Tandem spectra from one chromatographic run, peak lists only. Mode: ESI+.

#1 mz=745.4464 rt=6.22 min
1) 545.3725 Th, 31
2) 745.4476 Th, 999

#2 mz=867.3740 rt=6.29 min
1) 155.0819 Th, 45
2) 182.1133 Th, 45
3) 214.1497 Th, 48
4) 295.1983 Th, 55
5) 320.1613 Th, 267
6) 327.2282 Th, 600
7) 328.2309 Th, 43
8) 394.2726 Th, 68
9) 437.1919 Th, 237
10) 438.1987 Th, 108
11) 440.3125 Th, 430
12) 441.3176 Th, 60
13) 451.2943 Th, 90
14) 453.1669 Th, 999
15) 454.1707 Th, 278
16) 455.1660 Th, 98
17) 553.3962 Th, 113
18) 621.4009 Th, 56

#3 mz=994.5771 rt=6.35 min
1) 282.1813 Th, 60
2) 313.1741 Th, 95
3) 394.2331 Th, 290
4) 395.2347 Th, 116
5) 399.2282 Th, 109
6) 412.2430 Th, 480
7) 413.2495 Th, 162
8) 483.2830 Th, 999
9) 484.2815 Th, 348
10) 512.3053 Th, 210
11) 513.3113 Th, 64
12) 583.3477 Th, 140
13) 584.3524 Th, 77
14) 596.3648 Th, 423
15) 597.3685 Th, 145
16) 709.4536 Th, 202
17) 710.4450 Th, 63
18) 991.5763 Th, 69

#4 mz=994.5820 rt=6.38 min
1) 185.1304 Th, 57
2) 227.1784 Th, 59
3) 313.1740 Th, 220
4) 394.2377 Th, 283
5) 395.2421 Th, 50
6) 399.2197 Th, 119
7) 412.2448 Th, 419
8) 413.2444 Th, 133
9) 483.2816 Th, 999
10) 484.2841 Th, 305
11) 512.3090 Th, 282
12) 513.2947 Th, 52
13) 583.3358 Th, 144
14) 584.3450 Th, 66
15) 596.3662 Th, 327
16) 597.3634 Th, 139
17) 709.4401 Th, 70
18) 710.4499 Th, 82

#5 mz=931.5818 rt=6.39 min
1) 929.5457 Th, 53
2) 931.5815 Th, 999

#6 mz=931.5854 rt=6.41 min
1) 930.5389 Th, 42
2) 931.5850 Th, 999

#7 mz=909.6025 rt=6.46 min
1) 182.1167 Th, 743
2) 267.2065 Th, 140
3) 295.2018 Th, 968
4) 296.2059 Th, 144
5) 366.2751 Th, 198
6) 394.2710 Th, 754
7) 395.2766 Th, 136
8) 477.3073 Th, 977
9) 478.3126 Th, 212
10) 495.3165 Th, 548
11) 496.3222 Th, 167
12) 576.3761 Th, 999
13) 577.3817 Th, 263
14) 594.3915 Th, 343
15) 595.3933 Th, 131
16) 665.4240 Th, 740
17) 666.4288 Th, 432
18) 778.5092 Th, 239

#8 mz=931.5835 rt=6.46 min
1) 888.5637 Th, 21
2) 931.5854 Th, 999

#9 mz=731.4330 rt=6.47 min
1) 324.1860 Th, 19
2) 437.2705 Th, 24
3) 505.2589 Th, 43
4) 506.2687 Th, 21
5) 520.3048 Th, 18
6) 572.3483 Th, 30
7) 618.3500 Th, 172
8) 619.3571 Th, 72
9) 731.4320 Th, 999

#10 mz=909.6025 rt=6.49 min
1) 154.1231 Th, 146
2) 182.1171 Th, 607
3) 295.2006 Th, 999
4) 296.2037 Th, 158
5) 366.2722 Th, 107
6) 394.2718 Th, 622
7) 395.2705 Th, 199
8) 477.3057 Th, 814
9) 478.3098 Th, 218
10) 495.3191 Th, 479
11) 496.3203 Th, 129
12) 576.3763 Th, 887
13) 577.3774 Th, 270
14) 594.3884 Th, 345
15) 665.4244 Th, 712
16) 666.4269 Th, 220
17) 778.5079 Th, 170
18) 779.5076 Th, 123

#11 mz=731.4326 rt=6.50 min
1) 505.2584 Th, 52
2) 618.3439 Th, 156
3) 619.3484 Th, 143
4) 731.4320 Th, 999

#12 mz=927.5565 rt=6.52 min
1) 86.0963 Th, 220
2) 155.0794 Th, 193
3) 302.1499 Th, 156
4) 325.2122 Th, 924
5) 326.2135 Th, 465
6) 377.1827 Th, 999
7) 378.1803 Th, 297
8) 438.2951 Th, 924
9) 439.3032 Th, 336
10) 477.3059 Th, 226
11) 490.2644 Th, 172
12) 551.3832 Th, 193
13) 665.4185 Th, 204
14) 818.4905 Th, 156
15) 927.5496 Th, 170

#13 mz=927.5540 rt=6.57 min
1) 86.0966 Th, 145
2) 127.0877 Th, 51
3) 155.0799 Th, 117
4) 223.1083 Th, 50
5) 280.1294 Th, 69
6) 297.2151 Th, 76
7) 302.1456 Th, 116
8) 325.2137 Th, 490
9) 326.2168 Th, 124
10) 377.1826 Th, 999
11) 378.1882 Th, 181
12) 379.1887 Th, 50
13) 438.2951 Th, 566
14) 439.2971 Th, 146
15) 490.2651 Th, 126
16) 551.3804 Th, 137
17) 576.3664 Th, 49
18) 927.5551 Th, 54

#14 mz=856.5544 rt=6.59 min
1) 86.0965 Th, 135
2) 155.0804 Th, 90
3) 198.1497 Th, 99
4) 199.1814 Th, 39
5) 227.1755 Th, 92
6) 283.2336 Th, 35
7) 311.2323 Th, 999
8) 312.2361 Th, 302
9) 320.1589 Th, 454
10) 321.1660 Th, 105
11) 396.3242 Th, 77
12) 424.3157 Th, 904
13) 425.3186 Th, 264
14) 426.3292 Th, 49
15) 427.3274 Th, 36
16) 433.2410 Th, 71
17) 537.3990 Th, 146
18) 538.4018 Th, 90

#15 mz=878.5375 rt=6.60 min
1) 731.4659 Th, 97
2) 732.4713 Th, 41
3) 878.5343 Th, 999

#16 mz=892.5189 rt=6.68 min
1) 745.4488 Th, 64
2) 746.4514 Th, 43
3) 892.5157 Th, 999

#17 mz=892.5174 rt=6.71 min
1) 320.1566 Th, 12
2) 745.4423 Th, 86
3) 746.4511 Th, 29
4) 892.5160 Th, 999

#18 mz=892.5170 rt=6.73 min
1) 745.4440 Th, 80
2) 746.4507 Th, 53
3) 892.5166 Th, 999

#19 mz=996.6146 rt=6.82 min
1) 996.6107 Th, 999

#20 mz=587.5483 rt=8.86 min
1) 587.4105 Th, 260
2) 587.5501 Th, 999

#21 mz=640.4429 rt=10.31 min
1) 640.4465 Th, 999

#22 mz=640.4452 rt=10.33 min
1) 184.8851 Th, 43
2) 640.4448 Th, 999

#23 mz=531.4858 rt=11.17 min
1) 90.9762 Th, 111
2) 158.9637 Th, 92
3) 195.9696 Th, 90
4) 226.9495 Th, 55
5) 235.9632 Th, 40
6) 263.9531 Th, 52
7) 368.9568 Th, 74
8) 531.4860 Th, 999

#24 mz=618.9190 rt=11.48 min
1) 226.9499 Th, 130
2) 269.9369 Th, 125
3) 289.9432 Th, 279
4) 295.8947 Th, 225
5) 331.9529 Th, 146
6) 393.9726 Th, 248
7) 413.9751 Th, 248
8) 415.9765 Th, 188
9) 475.9989 Th, 200
10) 477.9911 Th, 490
11) 540.0080 Th, 999
12) 541.0116 Th, 140
13) 558.0247 Th, 452
14) 616.5918 Th, 144

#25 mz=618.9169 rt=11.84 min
1) 152.9682 Th, 146
2) 368.9535 Th, 212
3) 393.9676 Th, 129
4) 413.9754 Th, 191
5) 415.9708 Th, 165
6) 455.9845 Th, 212
7) 475.9964 Th, 226
8) 477.9803 Th, 318
9) 540.0076 Th, 805
10) 558.0144 Th, 378
11) 615.5786 Th, 999
12) 616.5831 Th, 653

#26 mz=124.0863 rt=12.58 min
1) 90.9771 Th, 769
2) 121.9654 Th, 908
3) 124.0862 Th, 999

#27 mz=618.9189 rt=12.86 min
1) 195.9694 Th, 254
2) 353.9557 Th, 175
3) 393.9661 Th, 144
4) 475.9945 Th, 248
5) 477.9875 Th, 292
6) 540.0042 Th, 999
7) 615.5802 Th, 371
8) 616.5829 Th, 250

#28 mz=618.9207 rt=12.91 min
1) 195.9695 Th, 281
2) 295.8961 Th, 171
3) 393.9706 Th, 196
4) 415.9740 Th, 239
5) 455.9853 Th, 266
6) 475.9937 Th, 441
7) 477.9917 Th, 505
8) 540.0073 Th, 999
9) 558.0181 Th, 313
10) 615.5755 Th, 268
11) 616.5831 Th, 213

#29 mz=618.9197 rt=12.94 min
1) 237.9805 Th, 151
2) 331.9586 Th, 173
3) 386.9710 Th, 169
4) 393.9690 Th, 262
5) 415.9703 Th, 327
6) 455.9980 Th, 221
7) 475.9951 Th, 253
8) 477.9884 Th, 344
9) 540.0056 Th, 999
10) 558.0198 Th, 419
11) 615.5788 Th, 251
12) 616.5768 Th, 197

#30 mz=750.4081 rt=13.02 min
1) 295.8968 Th, 59
2) 317.8771 Th, 54
3) 368.9514 Th, 55
4) 504.9271 Th, 63
5) 544.9211 Th, 46
6) 709.3801 Th, 999
7) 710.3856 Th, 641
8) 711.3830 Th, 602
9) 712.3798 Th, 208

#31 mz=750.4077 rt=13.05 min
1) 368.9554 Th, 67
2) 408.9470 Th, 51
3) 709.3801 Th, 999
4) 710.3837 Th, 470
5) 711.3794 Th, 650
6) 712.3804 Th, 259

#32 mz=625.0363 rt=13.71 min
1) 477.9891 Th, 44
2) 540.0062 Th, 110
3) 558.0161 Th, 37
4) 622.0288 Th, 999
5) 623.0318 Th, 183

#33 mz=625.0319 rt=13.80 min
1) 477.9888 Th, 45
2) 540.0060 Th, 106
3) 558.0158 Th, 39
4) 622.0287 Th, 999
5) 623.0315 Th, 178

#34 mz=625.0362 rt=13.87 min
1) 477.9878 Th, 41
2) 540.0057 Th, 108
3) 558.0180 Th, 38
4) 622.0292 Th, 999
5) 623.0322 Th, 178

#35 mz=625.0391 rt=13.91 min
1) 477.9882 Th, 36
2) 540.0060 Th, 105
3) 558.0181 Th, 35
4) 622.0291 Th, 999
5) 623.0320 Th, 180

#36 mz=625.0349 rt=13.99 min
1) 477.9891 Th, 45
2) 540.0056 Th, 124
3) 558.0161 Th, 47
4) 622.0291 Th, 999
5) 623.0316 Th, 180

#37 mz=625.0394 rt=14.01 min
1) 477.9893 Th, 48
2) 540.0054 Th, 119
3) 558.0171 Th, 40
4) 622.0290 Th, 999
5) 623.0322 Th, 178

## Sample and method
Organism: Coffea arabica
Acquired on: maXis
Sample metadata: latitude and longitude as deposited: 32.87 N, 117.23 W; extract: ethanol-water (9:1); method: C18 reverse phase UHPLC, maXis Impact HD, ESI positive; material: brewed liquid coffee; coffee form: ground
Data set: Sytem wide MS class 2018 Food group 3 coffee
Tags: coffee, food, GFOP
Repository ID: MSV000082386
